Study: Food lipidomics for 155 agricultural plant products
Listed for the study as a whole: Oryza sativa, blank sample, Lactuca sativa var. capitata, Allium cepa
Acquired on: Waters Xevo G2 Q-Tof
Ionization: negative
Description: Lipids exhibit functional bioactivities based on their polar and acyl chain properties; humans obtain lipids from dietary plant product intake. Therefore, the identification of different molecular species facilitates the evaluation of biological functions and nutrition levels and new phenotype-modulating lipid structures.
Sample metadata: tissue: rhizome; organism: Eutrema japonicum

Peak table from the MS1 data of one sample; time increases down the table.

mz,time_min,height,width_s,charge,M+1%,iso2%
892.396,3.49,1.7e2,5,-,-,-
142.880,3.52,4.5e2,5,-,-,-
322.710,3.52,2.3e2,7,-,-,-
324.714,3.52,1.6e2,7,-,-,-
718.467,3.54,2.2e2,6,-,-,-
485.275,3.54,1.5e2,13,-,-,-
839.519,3.57,1.7e2,7,-,-,-
1521.020,3.64,5.6e2,5,-,-,-
1515.002,3.64,5.5e2,9,-,-,-
837.562,3.64,4.5e2,9,-,-,-
772.510,3.64,3.8e2,10,-,-,-
844.424,3.66,5.5e2,7,-,-,-
846.519,3.68,4.2e2,12,-,-,-
670.451,3.68,4.0e2,11,-,-,-
1486.005,3.68,2.0e2,14,-,-,-
671.467,3.68,1.7e2,10,-,-,-
657.451,3.72,4.5e2,8,-,-,-
107.025,3.72,1.8e2,9,-,-,-
299.204,3.74,3.3e2,9,-,-,-
721.483,3.74,2.8e2,11,-,-,-
1596.061,3.76,2.8e2,8,-,-,-
784.502,3.76,1.7e2,8,-,-,-
861.543,3.78,4.6e2,15,-,-,-
849.550,3.78,2.4e2,10,-,-,-
848.516,3.78,1.9e2,10,-,-,-
101.934,3.78,1.2e2,18,-,-,-
1550.074,3.79,1.6e2,13,-,-,-
787.528,3.82,3.2e2,14,-,-,-
1598.055,3.84,5.3e2,5,-,-,-
1489.031,3.84,3.1e2,8,-,-,-
708.483,3.88,3.7e2,12,-,-,-
144.880,3.88,2.8e2,13,-,-,-
706.452,3.88,2.5e2,13,-,-,-
1000.636,3.91,4.6e2,5,-,-,-
797.545,3.91,4.2e2,10,-,-,-
694.447,3.93,3.5e2,5,-,-,-
762.543,3.95,2.8e2,9,-,-,-
1584.147,3.97,5.2e2,8,-,-,-
697.478,3.97,4.8e2,11,-,-,-
742.534,3.97,3.4e2,16,-,-,-
839.547,3.97,3.3e2,17,-,-,-
1462.032,3.99,5.7e2,9,-,-,-
383.355,4.02,5.8e2,7,-,-,-
862.556,4.06,5.0e2,7,-,-,-
1434.987,4.06,1.5e2,11,-,-,-
182.838,4.09,2.7e2,12,-,-,-
838.422,4.09,2.6e2,8,-,-,-
898.630,4.09,2.5e2,6,-,-,-
1451.039,4.09,2.3e2,8,-,-,-
694.455,4.11,2.4e2,12,-,-,-
1005.635,4.14,4.2e2,3,-,-,-
1471.086,4.14,4.0e2,10,-,-,-
843.561,4.14,3.5e2,6,-,-,-
121.031,4.14,2.0e2,7,-,-,-
1584.139,4.15,4.5e2,5,-,-,-
835.564,4.15,3.5e2,7,-,-,-
979.599,4.15,3.0e2,9,-,-,-
106.043,4.15,2.5e2,10,-,-,-
852.569,4.15,2.5e2,3,1,68,-
812.546,4.15,2.5e2,7,-,-,-
1101.639,4.15,1.6e2,8,-,-,-
792.534,4.16,4.7e2,14,1,73,-
787.516,4.16,4.0e2,5,-,-,-
1428.034,4.16,1.9e2,11,-,-,-
142.882,4.16,1.5e2,7,-,-,-
786.531,4.18,2.8e2,7,-,-,-
1443.034,4.18,1.8e2,11,-,-,-
869.582,4.18,1.3e2,11,-,-,-
1467.066,4.19,3.4e2,5,-,-,-
1469.058,4.19,2.1e2,4,-,-,-
1495.082,4.20,5.0e2,7,-,-,-
1491.074,4.20,2.2e2,6,-,-,-
928.666,4.20,2.1e2,5,-,-,-
819.544,4.22,3.7e2,14,-,-,-
299.198,4.22,2.2e2,7,-,-,-
1587.165,4.25,2.9e2,8,-,-,-
142.879,4.25,2.2e2,8,-,-,-
975.626,4.25,1.9e2,9,-,-,-
1483.059,4.27,4.6e2,4,1,71,-
1526.093,4.27,2.9e2,5,-,-,-
953.599,4.30,2.4e2,5,-,-,-
920.616,4.30,1.6e2,5,-,-,-
753.544,4.30,1.4e2,6,-,-,-
760.590,4.31,2.9e2,3,-,-,-
322.715,4.33,4.0e2,4,-,-,-
1461.093,4.33,3.7e2,4,-,-,-
866.582,4.33,1.7e2,8,-,-,-
870.586,4.34,2.4e2,9,-,-,-
914.476,4.34,1.8e2,4,-,-,-
959.695,4.34,1.6e2,8,-,-,-
820.556,4.40,4.6e2,4,-,-,-
896.564,4.40,2.6e2,4,-,-,-
136.053,4.40,1.4e2,6,-,-,-
817.568,4.41,5.5e2,5,-,-,-
855.605,4.41,3.8e2,4,-,-,-
671.457,4.43,5.0e2,9,-,-,-
871.572,4.43,4.3e2,3,-,-,-
134.037,4.43,1.9e2,9,-,-,-
738.517,4.44,2.7e2,4,-,-,-
840.589,4.44,2.7e2,4,-,-,-
